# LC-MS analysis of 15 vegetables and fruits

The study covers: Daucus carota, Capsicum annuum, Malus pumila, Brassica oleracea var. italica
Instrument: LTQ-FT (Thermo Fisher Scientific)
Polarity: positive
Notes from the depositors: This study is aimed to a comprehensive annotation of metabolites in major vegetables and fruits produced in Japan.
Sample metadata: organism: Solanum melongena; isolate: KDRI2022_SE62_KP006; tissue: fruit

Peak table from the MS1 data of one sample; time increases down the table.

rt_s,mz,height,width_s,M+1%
2566,409.207,1.6e4,30,-
2566,369.195,1.4e4,56,-
2566,308.077,1.4e4,19,-
2572,894.449,1.0e5,16,50
2572,308.171,2.5e4,25,-
2577,492.244,5.4e4,15,-
2577,286.111,4.4e4,20,-
2587,482.166,1.2e5,20,-
2587,592.384,1.1e5,20,46
2592,835.229,4.3e4,20,32
2592,884.500,4.1e4,31,-
2597,319.186,2.6e4,22,-
2608,710.246,3.0e4,23,-
2614,1299.328,1.4e5,23,62
2614,1016.291,2.6e4,64,-
2614,739.209,2.1e4,33,-
2621,721.196,9.7e4,38,36
2621,644.256,2.9e4,27,-
2625,874.762,6.6e4,33,-
2630,568.301,2.2e4,33,-
2630,570.253,1.8e4,26,-
2630,592.378,1.3e4,22,-
2636,395.074,4.9e4,22,-
2636,574.269,4.3e4,16,-
2636,339.107,4.2e4,22,-
2636,615.789,1.1e4,52,-
2641,231.086,6.1e4,32,-
2641,282.097,6.0e4,22,-
2641,266.123,4.4e4,27,-
2641,626.346,1.9e4,22,-
2641,645.361,1.9e4,31,-
2641,294.154,1.7e4,22,-
2652,372.183,3.7e4,18,-
2652,895.448,3.1e4,20,-
2657,595.166,1.4e5,18,-
2657,1204.281,8.7e4,13,-
2657,464.155,7.8e4,19,-
2657,360.107,5.0e4,24,-
2657,570.317,3.4e4,24,-
2657,773.195,3.1e4,30,-
2661,882.480,2.3e4,24,-
2665,709.744,8.5e4,20,-
2665,628.243,7.5e4,30,-
2665,522.195,4.7e4,20,-
2665,455.118,1.7e4,20,-
2671,648.279,7.0e4,36,35
2671,308.171,3.4e4,22,-
2671,644.353,2.3e4,36,-
2677,346.128,1.0e5,23,-
2677,722.450,2.0e4,22,-
2683,869.509,1.1e5,36,-
2683,492.187,3.6e4,17,-
2683,484.301,2.2e4,60,-
2683,959.687,1.6e4,57,-
2683,576.389,1.6e4,80,-
2688,1299.334,1.0e5,25,70
2688,644.255,7.8e4,21,38
2688,964.819,2.2e4,39,-
2688,609.219,1.9e4,28,-
2688,959.670,1.6e4,56,-
2688,646.270,1.1e4,47,-
2693,252.086,1.0e5,25,-
2693,712.245,4.3e4,19,-
2693,627.212,2.0e4,19,-
2693,441.847,1.2e4,42,-
2698,408.290,5.8e4,14,-
2698,732.396,3.7e4,19,-
2698,513.103,2.5e4,14,-
2702,991.298,1.2e5,13,-
2702,1245.618,8.8e4,19,146
2702,472.181,4.9e4,19,-
2702,843.285,1.1e4,23,-
2712,506.201,2.2e4,26,-
2712,626.242,1.7e4,14,-
2712,292.177,1.6e4,37,-
2716,286.110,4.4e4,19,-
2716,838.238,3.3e4,17,-
2716,672.266,1.1e4,26,-
2721,407.123,8.1e4,19,-
2721,468.185,7.5e4,19,-
2721,444.222,6.4e4,19,-
2721,265.143,5.0e4,19,-
2721,350.290,4.7e4,19,-
2721,465.152,4.2e4,19,-
2721,472.254,4.1e4,19,-
2721,449.178,3.1e4,19,-
2721,601.209,2.2e4,19,-
2724,721.196,7.2e4,28,36
2724,660.270,4.4e4,24,-
2731,432.129,9.7e4,16,-
2736,470.202,1.4e5,33,25
2736,750.201,5.6e4,36,-
2736,1171.280,4.9e4,34,-
2736,1172.268,2.6e4,33,-
2736,670.710,1.7e4,21,-
2736,1125.853,1.5e4,43,-
2740,970.504,1.0e5,33,-
2740,972.513,4.1e4,20,45
2740,249.206,3.2e4,591,-
2740,562.954,1.9e4,41,-
2740,441.857,1.8e4,24,-
2740,325.213,1.3e4,36,-
2744,517.135,4.0e4,27,-
2750,1214.423,4.4e4,20,-
2750,359.148,2.5e4,17,-
2755,419.170,1.3e5,20,22
2755,598.250,1.2e5,20,34
2755,401.159,8.4e4,20,-
2755,472.175,8.4e4,16,-
2755,547.145,5.4e4,53,29
2755,619.179,2.0e4,15,-
2755,838.238,2.0e4,24,-
2755,507.186,1.5e4,20,-
2757,627.220,4.4e4,15,-
2757,475.217,3.8e4,15,-
2757,803.203,3.8e4,54,39
2757,542.221,2.3e4,38,-
2757,416.264,2.1e4,15,-
2757,492.248,1.2e4,33,-
2760,636.291,5.4e4,15,-
2760,1193.597,4.5e4,15,66
2760,498.196,1.5e4,19,-
2760,274.164,1.4e4,15,-
2760,901.481,1.3e4,28,-
2765,789.185,8.1e4,19,-
2765,628.358,5.0e4,24,48
2765,301.164,3.8e4,14,-
2765,577.155,2.6e4,17,-
2770,773.195,2.4e4,34,-
2774,426.233,6.3e4,24,20
2774,391.195,5.8e4,24,-
2774,613.394,4.0e4,18,-
2774,514.227,3.2e4,18,-
2774,447.162,1.7e4,18,-
2778,693.276,1.2e5,18,39
2778,568.238,5.1e4,23,-
2783,604.241,7.1e4,15,-
2783,389.159,2.3e4,19,-
2783,219.123,1.7e4,19,-
2789,225.148,7.1e4,19,-
2789,1031.558,4.5e4,23,-
2789,373.127,3.6e4,19,-
2789,657.243,3.4e4,19,-
2789,207.138,2.7e4,24,-
2789,198.185,2.1e4,448,-
2798,866.489,7.1e4,22,-
2802,612.644,1.4e5,22,-
2802,750.203,1.3e5,17,-
2802,747.088,1.3e5,27,-
2802,748.640,1.0e5,22,-
2802,964.821,9.1e4,27,-
2802,671.959,8.7e4,22,-
2802,967.407,7.7e4,22,-
2802,610.562,7.4e4,17,-
2802,615.794,7.1e4,22,-
2802,847.070,6.7e4,47,-
2802,883.988,6.3e4,13,-
2802,393.240,3.2e4,80,-
2802,889.498,3.1e4,13,-
2806,884.867,1.1e5,22,-
2806,843.095,9.2e4,27,-
2806,291.098,7.0e4,22,-
2806,845.071,2.7e4,56,-
2811,547.150,4.1e4,27,-
2811,646.370,2.7e4,46,-
2815,462.190,5.4e4,24,-
2825,948.787,6.4e4,14,-
2825,947.701,3.2e4,24,-
2825,782.380,2.2e4,24,-
2830,846.071,1.7e4,23,-
2835,684.385,7.4e4,18,-
2835,835.231,7.0e4,30,49
2839,514.228,1.7e4,16,-
2843,695.293,7.1e4,15,-
2854,867.665,1.2e5,13,-
2854,867.737,1.2e5,18,-
2854,751.767,1.2e5,27,-
2854,967.432,1.1e5,22,-
2854,1127.619,9.1e4,22,-
2854,841.127,8.3e4,20,-
2854,670.701,8.3e4,17,-
2854,441.849,7.1e4,25,-
2854,789.005,6.9e4,27,-
2858,748.642,1.4e5,22,-
2858,867.883,1.4e5,18,-
2858,615.787,1.1e5,22,-
2858,455.176,1.1e5,18,-
2858,959.679,9.6e4,18,-
2858,867.300,5.8e4,18,-
2858,847.068,5.1e4,27,-
2867,312.123,1.4e5,19,-
2873,525.197,5.7e4,19,-
2873,677.289,5.3e4,23,-
2873,660.266,2.3e4,23,-
2878,409.207,1.0e5,18,-
2878,602.311,6.4e4,18,-
2878,491.191,4.7e4,27,-
2878,921.250,1.8e4,23,-
2882,952.494,6.9e4,18,-
2882,737.412,3.1e4,12,-
2886,430.280,5.7e4,31,29
2886,366.176,2.8e4,17,-
2886,642.381,2.5e4,31,-
2890,1048.040,1.3e5,21,40
2890,1082.577,1.3e5,21,67
2890,1056.050,1.2e5,13,120
2890,1083.079,6.1e4,17,141
2890,560.237,3.9e4,17,-
2890,389.243,3.0e4,17,-
2890,309.118,2.7e4,17,-
2890,509.202,2.2e4,43,-
2890,546.256,2.2e4,17,-
2890,287.222,1.2e4,40,-
2895,559.363,4.9e4,17,-
2895,757.199,3.8e4,30,-
2895,843.267,2.6e4,21,-
2895,1048.889,2.0e4,22,-
2895,503.155,1.5e4,22,-
2895,1046.916,1.4e4,17,-
2899,1030.324,4.1e4,25,-
2899,198.185,2.3e4,60,-
2899,831.461,2.2e4,16,120
2903,1051.560,1.2e5,28,53
2903,507.150,8.4e4,14,28
2903,293.102,3.9e4,18,-
2903,319.044,3.0e4,14,-
2903,608.330,1.9e4,47,-
2903,729.200,1.9e4,22,-
2903,563.176,1.9e4,14,-
2903,393.241,1.9e4,60,-
2903,466.289,1.5e4,18,-
2903,843.258,1.4e4,26,-
2907,1063.532,8.7e4,64,-
2907,634.302,6.2e4,38,29
2907,771.420,1.4e4,17,-
2907,390.285,1.2e4,22,-
2910,598.280,8.5e4,13,-
2910,292.176,1.9e4,17,-
2913,1045.524,5.8e4,72,-
2913,581.215,2.1e4,12,-
2919,416.246,5.5e4,10,-
2919,1067.093,5.2e4,26,-
2919,564.769,4.3e4,15,-
2919,544.369,2.1e4,13,-
2923,293.123,1.4e5,26,-
2923,572.753,9.0e4,32,75
2923,559.364,8.8e4,22,-
2923,342.134,8.3e4,15,-
2923,1040.065,6.4e4,15,153
2923,1031.029,6.2e4,26,-
2923,1033.861,5.7e4,22,-
2923,412.217,5.2e4,15,-
2923,544.250,5.0e4,18,-
2923,391.284,4.3e4,209,-
2927,502.265,1.4e5,12,-
2927,1031.137,1.4e5,22,-
2927,1032.202,9.8e4,26,-
2927,1032.928,8.4e4,15,-
2927,1030.936,7.5e4,19,-
2927,967.417,7.4e4,33,-
2927,1033.138,7.3e4,15,-
2927,1041.079,6.8e4,22,-
2927,360.144,5.6e4,19,-
2927,1076.513,4.2e4,21,-
2931,1120.587,5.4e4,38,-
2931,1034.062,4.7e4,39,-
2935,674.482,1.4e5,26,-
2935,671.960,1.3e5,25,-
2935,747.086,1.3e5,29,-
2935,964.823,1.3e5,22,-
2935,748.641,1.3e5,25,-
2935,610.564,1.1e5,22,-
2935,562.948,8.3e4,32,-
2935,846.074,7.7e4,22,-
2935,324.207,6.0e4,82,-
2935,953.641,5.9e4,22,-
2938,541.178,1.1e5,14,-
2938,953.995,1.0e5,14,-
2938,953.902,9.1e4,14,-
2938,499.741,5.5e4,14,-
2938,953.729,5.4e4,14,-
2938,751.769,5.3e4,29,-
2938,611.604,4.3e4,39,-
2942,533.165,8.3e4,16,-
2942,774.190,2.3e4,23,-
2945,1048.542,1.1e5,23,-
2945,1043.543,4.8e4,39,-
2954,684.385,4.0e4,14,-
2954,289.128,3.5e4,22,-
2954,1044.545,2.2e4,26,-
2958,1062.520,7.7e4,15,-
2958,845.285,3.7e4,26,40
2958,753.404,2.4e4,12,-
2958,308.172,1.9e4,16,-
2962,570.353,1.8e4,25,-
2962,355.101,1.2e4,56,-
2966,679.298,1.4e5,20,37
2966,359.196,3.8e4,17,-
2966,754.194,2.9e4,16,-
2970,413.304,6.2e4,17,-
2970,807.416,5.5e4,17,-
2970,1115.524,4.9e4,17,74
2970,414.288,4.0e4,26,-
2970,292.176,3.4e4,53,-
2970,1133.540,3.1e4,23,-
2970,721.416,3.1e4,27,-
2970,972.503,3.0e4,13,-
2970,412.214,1.9e4,17,-
2970,393.240,1.5e4,60,-
2970,332.141,1.3e4,21,-
2970,509.201,1.3e4,54,-
2974,919.250,1.0e5,67,47
2979,481.129,2.5e4,20,-
2979,1120.601,1.3e4,26,-
2984,677.281,8.8e4,36,36
2984,644.391,6.5e4,35,-
2984,1137.569,5.5e4,23,-
2984,355.058,4.2e4,31,-
2984,659.270,3.6e4,20,-
2984,762.347,2.2e4,23,-
2984,523.144,2.0e4,19,-
2984,497.144,2.0e4,28,-
2984,260.113,1.9e4,27,-
2984,219.086,1.8e4,27,-
2984,475.113,1.8e4,19,-
2984,481.206,1.6e4,20,-
2984,748.347,1.2e4,30,-
2984,675.258,1.1e4,31,-
2989,432.295,1.4e5,31,25
2989,636.315,9.6e4,22,35
2989,1103.563,5.2e4,13,-
2989,556.229,2.9e4,17,-
2994,563.175,1.3e5,22,31
2994,618.305,7.2e4,22,33
2994,1149.534,5.3e4,70,60
2994,600.295,2.5e4,36,-
2994,843.269,2.5e4,30,44
2994,417.155,1.9e4,22,-
2997,899.463,7.6e4,12,-
2997,412.214,3.1e4,15,35
2997,1015.387,1.8e4,24,-
2997,642.376,1.3e4,17,-
3001,610.347,1.0e5,30,38
3001,1131.524,5.3e4,75,60
3001,787.207,4.9e4,23,-
3001,461.287,1.7e4,15,-
3005,1045.552,1.2e4,30,-
3012,1158.611,1.4e5,16,59
3012,1153.083,6.6e4,25,-
3012,245.138,6.2e4,20,-
3012,475.302,5.0e4,28,-
3012,581.258,3.3e4,25,-
3012,1133.526,2.8e4,45,-
3015,673.217,1.1e5,22,-
3015,750.201,1.0e5,18,-
3015,675.749,9.0e4,28,-
3015,612.644,8.7e4,25,-
3015,747.085,8.1e4,22,-
3015,843.095,7.3e4,28,-
3015,671.962,6.6e4,22,-
3015,955.495,5.5e4,17,-
3015,1263.607,5.0e4,12,-
3015,615.791,4.0e4,22,-
3015,967.417,3.7e4,25,-
3015,1116.835,3.3e4,32,-
3015,594.258,3.3e4,21,-
3015,441.843,2.7e4,18,-
3018,379.123,1.4e5,28,-
3018,586.235,1.1e5,28,68
3018,1119.236,7.7e4,18,-
3018,1127.580,6.5e4,18,-
3018,748.640,6.5e4,25,-
3018,1116.954,5.3e4,19,-
3018,610.563,5.3e4,22,-
3018,1136.549,4.8e4,28,74
3018,1130.010,4.2e4,28,-
3018,959.664,4.2e4,28,-
3018,578.248,4.1e4,28,80
3018,585.733,3.8e4,28,-
3018,1116.605,3.7e4,17,-
3018,1144.000,3.5e4,21,197
3018,361.111,3.3e4,17,-
3018,751.768,3.2e4,19,-
3018,723.438,2.7e4,18,-
3018,193.050,2.7e4,21,-
3018,845.068,2.5e4,25,-
3018,839.157,2.4e4,24,-
3018,565.229,2.2e4,17,-
3018,1116.396,1.9e4,17,-
3021,587.253,7.7e4,28,52
3021,764.362,4.8e4,21,-
3021,959.680,2.8e4,48,-
3021,1130.545,2.7e4,21,-
3021,580.263,2.5e4,21,-
3024,1189.479,2.7e4,21,-
3024,412.216,2.7e4,15,-
3024,1173.509,2.4e4,36,-
3024,502.268,1.5e4,59,-
3026,1132.530,2.4e4,37,-
3026,868.514,2.3e4,21,-
